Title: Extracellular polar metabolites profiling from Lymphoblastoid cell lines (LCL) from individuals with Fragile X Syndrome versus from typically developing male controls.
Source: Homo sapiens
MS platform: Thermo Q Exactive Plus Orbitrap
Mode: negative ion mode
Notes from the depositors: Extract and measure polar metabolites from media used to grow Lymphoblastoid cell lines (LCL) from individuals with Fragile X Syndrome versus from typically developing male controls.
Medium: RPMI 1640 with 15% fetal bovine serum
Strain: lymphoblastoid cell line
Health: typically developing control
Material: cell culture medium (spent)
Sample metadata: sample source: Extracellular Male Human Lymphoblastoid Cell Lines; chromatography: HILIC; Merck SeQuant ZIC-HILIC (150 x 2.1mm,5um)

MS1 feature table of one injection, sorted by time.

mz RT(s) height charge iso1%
293.212 118 1.1e5 - -
357.280 118 8.2e4 - -
275.169 118 8.2e4 - -
84.019 118 8.0e4 - -
262.095 118 6.4e4 - -
245.895 118 4.7e4 - -
277.217 119 3.4e5 1 22
307.145 119 2.2e5 1 24
189.103 119 1.4e5 - -
297.047 119 9.6e4 - -
321.244 119 5.8e4 - -
293.249 119 5.7e4 - -
92.928 119 4.7e4 - -
271.228 119 4.3e5 1 24
249.186 119 2.6e5 1 15
251.202 119 1.9e5 - -
482.176 119 1.8e5 1 26
269.131 119 1.5e5 1 21
319.228 119 1.5e5 - -
239.059 119 1.4e5 - -
497.167 119 1.2e5 1 37
295.228 119 1.2e5 - -
379.216 119 5.4e4 - -
343.228 119 5.4e4 - -
243.196 119 5.3e4 - -
225.089 121 3.6e5 - -
297.243 121 3.3e5 1 21
228.089 121 2.6e5 - -
277.145 121 2.4e5 1 17
237.089 121 2.1e5 - -
269.212 121 2.1e5 1 22
239.105 121 1.7e5 - -
148.062 121 1.7e5 - -
299.259 121 1.7e5 1 23
230.104 121 1.6e5 - -
224.094 121 1.6e5 - -
243.100 121 1.4e5 - -
229.084 121 1.2e5 - -
115.029 121 1.2e5 - -
158.054 121 1.2e5 - -
187.073 121 1.2e5 - -
172.051 121 1.1e5 - -
252.100 121 1.1e5 - -
182.046 121 1.1e5 - -
147.055 121 1.0e5 - -
240.089 121 1.0e5 - -
215.093 121 9.8e4 - -
131.043 121 9.5e4 - -
223.073 121 9.2e4 - -
180.077 121 9.0e4 - -
268.068 121 8.7e4 - -
269.116 121 8.5e4 - -
160.070 121 8.4e4 - -
242.069 121 7.9e4 - -
215.068 121 7.8e4 - -
286.215 121 7.6e4 - -
313.238 121 7.4e4 - -
257.115 121 7.3e4 - -
335.223 121 7.1e4 - -
222.078 121 6.9e4 - -
149.054 121 6.8e4 - -
229.072 121 6.6e4 - -
214.109 121 6.3e4 - -
296.126 121 6.0e4 - -
246.099 121 5.9e4 - -
278.116 121 5.9e4 - -
271.095 121 5.6e4 - -
254.105 121 5.2e4 - -
192.077 121 5.2e4 - -
263.105 121 5.1e4 - -
221.067 121 5.0e4 - -
231.100 121 5.0e4 - -
235.170 121 5.0e4 - -
239.201 121 4.9e4 - -
285.110 121 4.8e4 - -
388.156 121 4.7e4 - -
251.096 121 4.6e4 - -
238.084 121 4.6e4 - -
374.245 121 4.0e5 1 24
252.073 121 2.6e5 - -
225.186 121 2.0e5 1 16
223.028 121 1.4e5 - -
351.127 121 1.2e5 - -
242.105 121 1.1e5 - -
280.622 121 1.1e5 - -
399.221 121 7.3e4 - -
264.100 121 7.2e4 - -
313.079 121 6.0e4 - -
241.574 121 5.7e4 - -
282.111 121 5.6e4 - -
267.197 121 5.2e4 - -
337.239 121 4.9e4 - -
249.089 121 4.7e4 - -
249.078 122 1.5e5 - -
215.038 122 1.5e5 - -
291.124 122 1.3e5 - -
233.154 122 9.6e4 - -
321.074 122 5.9e4 - -
328.162 122 5.7e4 - -
115.002 122 5.6e4 - -
229.054 122 3.2e5 - -
377.200 122 4.9e4 - -
213.185 123 1.7e5 - -
820.572 123 9.8e4 - -
353.049 124 4.5e5 1 27
293.645 124 2.3e5 2 34
241.072 124 2.0e5 - -
185.154 125 2.8e5 - -
482.295 125 2.0e5 1 30
329.170 125 8.6e4 2 46
197.154 125 7.5e4 - -
234.064 125 6.9e4 - -
413.200 125 6.8e4 - -
220.083 125 5.7e4 - -
281.060 125 3.2e5 2 27
315.254 125 2.1e5 1 23
231.033 125 4.8e4 - -
269.139 126 1.7e5 - -
485.268 126 8.7e4 1 30
211.133 126 8.2e4 - -
106.037 126 5.5e4 - -
139.014 126 5.3e4 - -
484.256 126 4.7e4 - -
365.118 127 1.0e5 1 19
313.120 127 4.8e4 - -
201.022 128 2.0e5 - -
151.039 128 1.1e5 - -
279.630 128 1.1e5 2 41
763.562 128 1.0e5 - -
219.175 128 8.4e4 - -
294.653 128 6.8e4 - -
110.999 128 5.8e4 - -
92.994 128 5.3e4 - -
108.044 128 5.0e4 - -
125.071 128 4.8e4 - -
483.252 128 1.6e5 - -
457.236 129 4.5e5 1 28
188.111 129 3.6e5 - -
483.170 129 2.5e5 1 30
117.020 129 1.7e5 - -
481.236 129 1.4e5 1 30
579.391 129 9.0e4 1 37
169.122 129 8.9e4 - -
218.068 129 8.6e4 - -
501.217 129 8.5e4 1 26
190.061 129 7.5e4 - -
123.030 129 7.1e4 - -
287.148 129 7.0e4 - -
149.082 129 6.9e4 - -
121.059 129 6.3e4 - -
189.041 129 6.3e4 - -
209.154 129 6.0e4 - -
212.057 129 6.0e4 - -
174.041 129 5.9e4 - -
144.019 129 5.5e4 - -
215.093 129 5.5e4 - -
102.055 129 5.2e4 - -
154.061 129 5.2e4 - -
160.070 129 5.0e4 - -
136.998 129 4.9e4 - -
236.078 130 3.6e5 1 9
459.252 130 1.6e5 1 22
253.145 130 8.7e4 - -
320.102 131 2.1e5 2 47
185.118 131 7.5e4 - -
604.329 131 7.1e4 1 32
432.312 131 6.5e4 - -
280.637 131 5.5e4 - -
272.124 131 2.7e5 2 31
433.236 131 1.5e5 - -
199.006 132 6.4e4 - -
445.296 132 5.4e4 1 25
421.236 132 6.9e4 1 21
610.373 132 5.8e4 1 41
407.220 134 3.6e5 - -
117.033 134 3.1e5 - -
165.040 134 3.1e5 - -
389.027 134 1.1e5 1 21
396.087 134 3.1e5 1 16
418.069 134 2.1e5 1 16
417.074 134 1.1e5 - -
522.357 134 9.8e4 1 28
689.172 134 6.3e4 - -
273.132 135 3.9e5 2 28
171.059 135 2.1e5 - -
114.037 135 1.7e5 - -
463.283 135 1.4e5 - -
158.060 135 1.4e5 - -
355.073 135 1.3e5 1 19
193.048 135 1.2e5 - -
474.134 135 8.9e4 1 37
74.004 135 8.7e4 - -
174.055 135 6.9e4 - -
135.038 135 6.8e4 - -
643.210 135 6.6e4 1 29
217.073 135 6.3e4 - -
288.620 135 6.1e4 2 55
431.022 135 5.6e4 - -
461.268 135 5.2e4 1 34
496.276 135 4.9e4 1 26
